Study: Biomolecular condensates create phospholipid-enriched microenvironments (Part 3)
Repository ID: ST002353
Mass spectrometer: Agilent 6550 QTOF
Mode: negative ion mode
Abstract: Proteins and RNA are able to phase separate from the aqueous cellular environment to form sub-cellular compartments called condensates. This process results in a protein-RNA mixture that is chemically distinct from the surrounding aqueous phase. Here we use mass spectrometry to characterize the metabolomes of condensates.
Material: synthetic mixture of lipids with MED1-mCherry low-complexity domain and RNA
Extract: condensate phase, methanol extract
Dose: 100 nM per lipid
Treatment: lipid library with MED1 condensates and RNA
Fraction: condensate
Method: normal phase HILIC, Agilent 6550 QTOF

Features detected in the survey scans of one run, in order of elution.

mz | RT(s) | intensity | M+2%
184.996 | 156 | 3.4e4 | -
252.999 | 157 | 4.0e4 | -
302.994 | 157 | 3.5e4 | -
129.014 | 157 | 3.4e4 | -
132.954 | 157 | 2.5e4 | -
235.004 | 158 | 3.5e4 | -
665.354 | 158 | 2.3e4 | -
234.064 | 159 | 3.7e4 | -
811.239 | 159 | 3.0e4 | -
151.061 | 160 | 2.7e4 | -
639.087 | 160 | 2.4e4 | -
342.009 | 161 | 4.0e4 | -
170.992 | 166 | 2.2e4 | -
267.014 | 166 | 2.2e4 | -
158.939 | 168 | 2.3e4 | -
252.015 | 169 | 2.9e4 | -
389.014 | 170 | 2.9e4 | -
341.008 | 174 | 2.5e4 | -
424.060 | 175 | 3.2e4 | -
325.178 | 175 | 2.4e4 | -
130.945 | 176 | 3.0e4 | -
130.993 | 176 | 2.9e4 | -
335.037 | 176 | 2.4e4 | -
80.965 | 177 | 2.8e4 | -
100.004 | 177 | 2.7e4 | -
249.978 | 180 | 3.5e4 | -
72.993 | 180 | 3.0e4 | -
271.010 | 183 | 3.4e4 | -
393.011 | 184 | 3.4e4 | -
130.945 | 188 | 2.6e4 | -
227.202 | 189 | 2.8e4 | -
119.035 | 192 | 3.0e4 | -
384.981 | 199 | 3.2e4 | -
1006.597 | 200 | 3.0e4 | -
332.174 | 201 | 4.1e4 | -
1008.611 | 202 | 2.5e4 | -
688.491 | 204 | 2.7e4 | -
215.060 | 205 | 2.6e4 | -
333.036 | 210 | 3.2e4 | -
130.945 | 212 | 2.5e4 | -
335.042 | 213 | 3.4e4 | -
289.517 | 216 | 2.7e4 | -
980.581 | 230 | 3.8e4 | -
118.993 | 233 | 3.1e4 | -
340.002 | 239 | 2.6e4 | -
445.074 | 247 | 3.9e4 | -
182.997 | 249 | 2.8e4 | -
72.993 | 250 | 2.8e4 | -
146.041 | 256 | 3.0e4 | -
333.036 | 262 | 2.8e4 | -
187.072 | 278 | 3.6e4 | -
158.106 | 282 | 2.9e4 | -
417.070 | 289 | 3.3e4 | -
72.993 | 293 | 2.4e4 | -
379.252 | 294 | 2.9e4 | -
232.980 | 295 | 2.6e4 | -
185.022 | 299 | 2.7e4 | -
188.983 | 301 | 4.0e4 | -
138.984 | 303 | 4.0e4 | -
138.971 | 303 | 3.4e4 | -
1035.632 | 317 | 2.8e4 | -
702.507 | 328 | 3.0e4 | -
182.996 | 335 | 3.5e4 | -
351.220 | 340 | 2.4e4 | -
290.099 | 341 | 3.7e4 | -
170.991 | 342 | 3.0e4 | -
379.251 | 344 | 2.6e4 | -
241.217 | 348 | 2.9e4 | -
114.934 | 349 | 3.1e4 | -
194.990 | 351 | 2.3e4 | -
199.171 | 358 | 2.5e4 | -
118.993 | 367 | 2.6e4 | -
100.934 | 367 | 2.5e4 | -
185.082 | 369 | 2.6e4 | -
256.236 | 373 | 3.4e4 | -
336.049 | 380 | 2.8e4 | -
352.050 | 399 | 2.7e4 | -
61.988 | 403 | 2.7e4 | -
185.082 | 404 | 2.6e4 | -
185.082 | 412 | 2.6e4 | -
219.051 | 422 | 2.9e4 | -
649.118 | 429 | 3.9e4 | -
607.143 | 429 | 2.3e4 | -
117.030 | 430 | 4.0e4 | -
73.040 | 432 | 3.0e4 | -
241.217 | 432 | 2.5e4 | -
289.408 | 439 | 2.9e4 | -
164.072 | 449 | 3.2e4 | -
172.070 | 454 | 3.3e4 | -
607.149 | 454 | 2.3e4 | -
146.010 | 458 | 4.0e4 | -
180.067 | 458 | 3.6e4 | -
161.045 | 464 | 4.1e4 | -
143.073 | 464 | 2.7e4 | -
941.209 | 465 | 3.9e4 | -
149.009 | 467 | 2.3e4 | -
352.051 | 472 | 3.8e4 | -
188.019 | 472 | 3.5e4 | -
61.988 | 473 | 3.3e4 | -
248.082 | 473 | 2.7e4 | -
174.938 | 475 | 4.0e4 | -
118.993 | 475 | 2.6e4 | -
173.009 | 476 | 3.1e4 | -
447.036 | 476 | 2.2e4 | -
147.030 | 477 | 2.3e4 | -
161.045 | 479 | 3.8e4 | -
174.953 | 480 | 3.3e4 | -
387.024 | 480 | 2.0e4 | -
163.025 | 481 | 3.0e4 | -
177.041 | 481 | 2.0e4 | -
227.140 | 482 | 2.5e4 | -
181.026 | 482 | 2.4e4 | -
130.052 | 483 | 3.0e4 | -
44.997 | 484 | 2.5e4 | -
156.030 | 484 | 2.4e4 | -
193.036 | 484 | 2.4e4 | -
649.114 | 484 | 2.3e4 | -
234.998 | 488 | 1.7e4 | -
191.056 | 489 | 1.8e4 | -
305.996 | 489 | 1.3e4 | -
130.088 | 490 | 3.5e4 | -
192.991 | 490 | 1.7e4 | -
249.979 | 490 | 1.6e4 | -
963.191 | 490 | 1.2e4 | -
89.024 | 493 | 3.4e4 | -
71.014 | 493 | 3.3e4 | -
308.995 | 493 | 3.1e4 | -
72.993 | 493 | 1.9e4 | -
122.976 | 493 | 1.8e4 | -
314.926 | 493 | 1.2e4 | -
259.005 | 493 | 1.2e4 | -
202.999 | 493 | 1.2e4 | -
185.155 | 494 | 2.0e4 | -
119.035 | 494 | 1.4e4 | -
264.967 | 495 | 2.8e4 | -
302.995 | 495 | 1.5e4 | -
187.024 | 495 | 1.2e4 | -
225.009 | 496 | 4.0e4 | -
401.302 | 496 | 3.0e4 | -
170.992 | 496 | 2.2e4 | -
316.182 | 496 | 1.4e4 | -
136.994 | 498 | 1.8e4 | -
209.016 | 499 | 2.7e4 | -
287.953 | 499 | 1.4e4 | -
272.886 | 499 | 1.3e4 | -
285.003 | 499 | 1.2e4 | -
253.035 | 499 | 1.1e4 | -
273.087 | 500 | 3.4e4 | -
333.035 | 500 | 2.1e4 | -
165.025 | 500 | 1.9e4 | -
210.992 | 500 | 1.9e4 | -
289.264 | 500 | 1.5e4 | -
352.044 | 500 | 1.4e4 | -
419.034 | 500 | 1.4e4 | -
430.835 | 500 | 1.2e4 | -
370.869 | 501 | 4.1e4 | -
483.135 | 501 | 2.2e4 | -
357.026 | 501 | 2.0e4 | -
217.046 | 501 | 1.8e4 | -
506.052 | 501 | 1.6e4 | -
487.027 | 501 | 1.3e4 | -
283.014 | 501 | 1.3e4 | -
655.420 | 501 | 1.1e4 | -
204.016 | 502 | 2.5e4 | -
60.993 | 502 | 2.2e4 | -
342.017 | 502 | 2.0e4 | -
297.279 | 502 | 1.9e4 | -
509.013 | 502 | 1.4e4 | -
403.013 | 502 | 1.3e4 | -
375.016 | 502 | 1.2e4 | -
146.045 | 503 | 3.1e4 | -
289.960 | 503 | 2.5e4 | -
250.003 | 503 | 2.2e4 | -
249.975 | 503 | 1.8e4 | -
204.054 | 503 | 1.8e4 | -
339.197 | 503 | 1.3e4 | -
188.982 | 504 | 3.7e4 | -
94.981 | 504 | 3.0e4 | -
327.032 | 504 | 1.7e4 | -
276.997 | 504 | 1.6e4 | -
302.999 | 504 | 1.4e4 | -
100.005 | 504 | 1.2e4 | -
253.001 | 505 | 2.7e4 | -
418.075 | 505 | 1.2e4 | -
241.005 | 505 | 1.0e4 | -
325.310 | 505 | 1.0e4 | -
254.008 | 505 | 9.9e3 | -
361.019 | 505 | 8.6e3 | -
284.011 | 505 | 8.2e3 | -
545.015 | 505 | 8.1e3 | -
352.026 | 505 | 7.9e3 | -
266.020 | 505 | 7.5e3 | -
346.014 | 505 | 7.2e3 | -
511.819 | 506 | 2.5e4 | -
39.004 | 506 | 1.9e4 | -
207.005 | 506 | 1.0e4 | -
275.012 | 506 | 9.7e3 | -
437.013 | 506 | 9.2e3 | -
207.051 | 506 | 9.0e3 | -
302.013 | 506 | 8.6e3 | -
339.010 | 506 | 8.6e3 | -
555.013 | 506 | 7.5e3 | -
365.010 | 506 | 7.4e3 | -
747.060 | 506 | 7.2e3 | -
301.014 | 506 | 6.9e3 | -
575.014 | 506 | 6.8e3 | -
605.018 | 506 | 6.6e3 | -
326.994 | 507 | 1.4e4 | -
431.013 | 507 | 1.2e4 | -
227.165 | 507 | 1.1e4 | -
273.008 | 507 | 1.0e4 | -
423.011 | 507 | 9.9e3 | -
363.008 | 507 | 9.5e3 | -
647.040 | 507 | 8.6e3 | -
505.013 | 507 | 8.4e3 | -
463.017 | 507 | 7.6e3 | -
485.011 | 507 | 7.5e3 | -
726.079 | 507 | 7.2e3 | -
265.005 | 507 | 7.2e3 | -
477.004 | 507 | 7.0e3 | -
571.017 | 507 | 7.0e3 | -
535.016 | 507 | 6.7e3 | -
328.018 | 507 | 6.5e3 | -
348.014 | 507 | 6.5e3 | -
411.030 | 508 | 3.2e4 | -
171.102 | 508 | 2.5e4 | -
433.015 | 508 | 1.7e4 | -
309.001 | 508 | 1.4e4 | -
304.025 | 508 | 1.2e4 | -
213.150 | 508 | 1.1e4 | -
272.017 | 508 | 1.0e4 | -
525.014 | 508 | 8.1e3 | -
415.016 | 508 | 7.1e3 | -
617.040 | 508 | 6.7e3 | -
471.012 | 508 | 6.7e3 | -
845.048 | 508 | 6.6e3 | -
219.999 | 508 | 6.5e3 | -
215.013 | 509 | 3.4e4 | -
129.056 | 509 | 2.1e4 | -
355.069 | 509 | 2.1e4 | -
227.039 | 509 | 1.9e4 | -
182.989 | 509 | 1.8e4 | -
165.021 | 509 | 1.6e4 | -
205.160 | 509 | 1.2e4 | -
73.029 | 509 | 9.8e3 | -
138.020 | 509 | 8.6e3 | -
215.680 | 509 | 8.1e3 | -
412.027 | 509 | 8.0e3 | -
475.015 | 509 | 7.8e3 | -
489.020 | 509 | 7.6e3 | -
461.013 | 509 | 7.0e3 | -
537.018 | 509 | 7.0e3 | -
547.016 | 509 | 6.8e3 | -
543.015 | 509 | 6.6e3 | -
445.013 | 509 | 6.2e3 | -
619.022 | 509 | 5.7e3 | -
199.170 | 510 | 3.9e4 | -
216.910 | 510 | 2.8e4 | -
830.521 | 510 | 2.7e4 | -
179.073 | 510 | 7.8e3 | -
395.007 | 510 | 7.8e3 | -
523.012 | 510 | 7.6e3 | -
457.015 | 510 | 7.4e3 | -
323.524 | 511 | 1.9e4 | -
129.092 | 511 | 1.8e4 | -
324.022 | 511 | 1.5e4 | -
314.866 | 511 | 1.2e4 | -
195.925 | 511 | 1.2e4 | -
226.004 | 511 | 1.1e4 | -
212.980 | 511 | 9.2e3 | -
405.013 | 511 | 8.4e3 | -
128.997 | 511 | 8.3e3 | -
371.005 | 511 | 7.8e3 | -
97.960 | 512 | 3.2e4 | -
242.988 | 512 | 2.3e4 | -
130.994 | 512 | 2.0e4 | -
196.886 | 512 | 1.9e4 | -
182.993 | 512 | 1.8e4 | -
197.020 | 512 | 1.4e4 | -
210.994 | 512 | 1.3e4 | -
142.996 | 512 | 1.3e4 | -
199.134 | 512 | 1.3e4 | -
121.030 | 512 | 1.1e4 | -
129.019 | 512 | 1.0e4 | -
236.884 | 512 | 1.0e4 | -
377.000 | 512 | 9.7e3 | -
274.018 | 512 | 9.6e3 | -
473.012 | 512 | 8.2e3 | -
194.089 | 512 | 6.9e3 | -
113.926 | 512 | 6.7e3 | -
585.019 | 512 | 6.0e3 | -
256.236 | 513 | 3.9e4 | -
178.072 | 513 | 3.8e4 | -
157.123 | 513 | 3.3e4 | -
530.996 | 513 | 1.3e4 | -
231.006 | 513 | 1.1e4 | -
509.003 | 513 | 1.1e4 | -
115.076 | 513 | 1.0e4 | -
182.011 | 513 | 9.9e3 | -
298.025 | 513 | 9.3e3 | -
193.036 | 513 | 9.2e3 | -
61.018 | 513 | 9.0e3 | -
152.991 | 513 | 9.0e3 | -
149.046 | 513 | 8.9e3 | -
178.963 | 513 | 8.4e3 | -
209.155 | 513 | 6.8e3 | -
187.065 | 513 | 6.7e3 | -
153.024 | 513 | 6.4e3 | -
559.016 | 513 | 5.9e3 | -
226.994 | 514 | 1.8e4 | -
274.897 | 514 | 1.6e4 | -
284.941 | 514 | 1.3e4 | -
240.132 | 514 | 1.1e4 | -
317.020 | 514 | 1.0e4 | -
218.990 | 514 | 9.8e3 | -
267.125 | 514 | 6.7e3 | -
239.018 | 514 | 6.4e3 | -
181.087 | 514 | 5.4e3 | -
336.859 | 515 | 1.6e4 | -
330.028 | 515 | 1.4e4 | -
119.035 | 515 | 1.3e4 | -
407.144 | 515 | 8.3e3 | -
218.945 | 515 | 7.9e3 | -
416.021 | 515 | 7.5e3 | -
442.018 | 515 | 6.6e3 | -
194.989 | 516 | 2.5e4 | -
156.928 | 516 | 2.2e4 | -
187.998 | 516 | 8.5e3 | -
115.040 | 516 | 6.9e3 | -
454.012 | 516 | 6.8e3 | -
206.157 | 516 | 6.2e3 | -
587.018 | 516 | 6.0e3 | -
334.863 | 517 | 2.4e4 | -
434.861 | 517 | 1.5e4 | -
455.004 | 517 | 1.5e4 | -
281.248 | 517 | 1.2e4 | -
296.922 | 517 | 9.7e3 | -
351.010 | 517 | 8.4e3 | -
324.919 | 517 | 8.3e3 | -
254.006 | 517 | 7.0e3 | -
379.012 | 517 | 7.0e3 | -
425.016 | 517 | 7.0e3 | -
356.888 | 517 | 6.8e3 | -
295.889 | 517 | 6.3e3 | -
368.017 | 517 | 6.3e3 | -
141.017 | 518 | 4.1e4 | -
251.129 | 518 | 3.7e4 | -
331.038 | 518 | 2.5e4 | -
272.922 | 518 | 2.1e4 | -
234.996 | 518 | 1.9e4 | -
357.020 | 518 | 1.2e4 | -
269.212 | 518 | 8.6e3 | -
79.957 | 518 | 8.5e3 | -
427.002 | 518 | 7.9e3 | -
407.016 | 518 | 7.5e3 | -
452.875 | 518 | 7.3e3 | -
272.008 | 518 | 7.2e3 | -
325.010 | 518 | 6.9e3 | -
429.019 | 518 | 6.3e3 | -
241.217 | 519 | 4.1e4 | -
116.072 | 519 | 3.2e4 | -
182.989 | 519 | 1.7e4 | -
183.002 | 519 | 1.3e4 | -
353.213 | 519 | 1.2e4 | -
295.158 | 519 | 1.1e4 | -
349.010 | 519 | 9.9e3 | -
350.910 | 519 | 7.1e3 | -
34.968 | 519 | 7.1e3 | -
353.341 | 519 | 6.5e3 | -
167.017 | 519 | 6.4e3 | -
281.068 | 519 | 6.3e3 | -
143.108 | 520 | 2.6e4 | -
213.186 | 520 | 2.2e4 | -
270.252 | 520 | 1.0e4 | -
140.987 | 520 | 8.8e3 | -
443.012 | 520 | 7.3e3 | -
266.022 | 520 | 7.2e3 | -
293.945 | 521 | 2.5e4 | -
339.169 | 521 | 1.5e4 | -
345.150 | 521 | 1.3e4 | -
208.935 | 521 | 8.9e3 | -
301.019 | 521 | 8.6e3 | -
352.865 | 521 | 8.0e3 | -
236.002 | 521 | 6.9e3 | -
501.021 | 521 | 6.1e3 | -
238.987 | 522 | 1.2e4 | -
147.030 | 522 | 1.1e4 | -
199.098 | 522 | 8.8e3 | -
251.094 | 522 | 8.0e3 | -
186.085 | 522 | 7.9e3 | -
412.841 | 522 | 6.4e3 | -
276.046 | 523 | 3.2e4 | -
243.087 | 523 | 2.9e4 | -
516.002 | 523 | 1.1e4 | -
127.002 | 523 | 8.5e3 | -
284.048 | 524 | 3.1e4 | -
219.101 | 524 | 1.1e4 | -
267.233 | 524 | 8.4e3 | -
401.996 | 525 | 1.9e4 | -
268.998 | 525 | 7.8e3 | -
